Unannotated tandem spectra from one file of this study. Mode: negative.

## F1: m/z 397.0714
strong (>30%): 183.0118

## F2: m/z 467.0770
strong (>30%): 452.0535
medium (5-30%): 395.0559 396.0623

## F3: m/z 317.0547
strong (>30%): 214.8745

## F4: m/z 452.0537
strong (>30%): 452.0534
medium (5-30%): 368.0684 395.0559 396.0625 424.0583
weak (<5%): 318.0169 351.0662 397.0662 408.0630

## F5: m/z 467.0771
strong (>30%): 452.0534
medium (5-30%): 368.0684 395.0559 396.0625 424.0583

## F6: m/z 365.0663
strong (>30%): 183.0118

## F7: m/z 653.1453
strong (>30%): 184.0155

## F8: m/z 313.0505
strong (>30%): 183.0118

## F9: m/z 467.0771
strong (>30%): 424.0578 452.0536

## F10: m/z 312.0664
strong (>30%): 183.0118

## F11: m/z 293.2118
strong (>30%): 183.0118

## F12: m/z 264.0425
strong (>30%): 183.0118

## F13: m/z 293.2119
strong (>30%): 183.0118

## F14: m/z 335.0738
strong (>30%): 214.8745

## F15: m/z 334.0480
strong (>30%): 183.0119

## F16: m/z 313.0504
strong (>30%): 183.0117

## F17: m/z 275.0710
strong (>30%): 183.0118

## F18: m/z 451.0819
strong (>30%): 183.0118

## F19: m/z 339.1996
strong (>30%): 183.0118

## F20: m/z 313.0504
strong (>30%): 183.0117

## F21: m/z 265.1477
strong (>30%): 183.0119

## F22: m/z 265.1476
strong (>30%): 183.0117

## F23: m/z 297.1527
strong (>30%): 183.0117

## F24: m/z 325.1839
strong (>30%): 183.0117

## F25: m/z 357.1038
strong (>30%): 214.8754
medium (5-30%): 175.0248

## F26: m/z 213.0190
strong (>30%): 173.0240 174.0318

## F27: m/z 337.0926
strong (>30%): 173.0241 174.0317

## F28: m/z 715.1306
strong (>30%): 182.0217
medium (5-30%): 137.0240 153.0190 181.0140 419.9780
weak (<5%): 391.0246

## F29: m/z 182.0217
strong (>30%): 182.0217
medium (5-30%): 137.0240 153.0190
weak (<5%): 139.0030 165.0189

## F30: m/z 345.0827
strong (>30%): 182.0217
medium (5-30%): 137.0240 153.0190 181.0140

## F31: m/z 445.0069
strong (>30%): 182.0217
medium (5-30%): 153.0189 181.0140 419.9783
weak (<5%): 137.0241

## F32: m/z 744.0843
strong (>30%): 182.0217
medium (5-30%): 137.0240 153.0190 181.0140 419.9781
weak (<5%): 391.0245

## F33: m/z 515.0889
strong (>30%): 175.0248

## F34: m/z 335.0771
strong (>30%): 159.0449

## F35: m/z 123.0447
strong (>30%): 123.0447

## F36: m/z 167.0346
strong (>30%): 167.0347
medium (5-30%): 123.0447

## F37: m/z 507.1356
strong (>30%): 153.0190 181.0139 183.0294

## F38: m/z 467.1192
strong (>30%): 174.0319

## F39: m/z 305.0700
strong (>30%): 305.0708

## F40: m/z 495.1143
strong (>30%): 300.9989
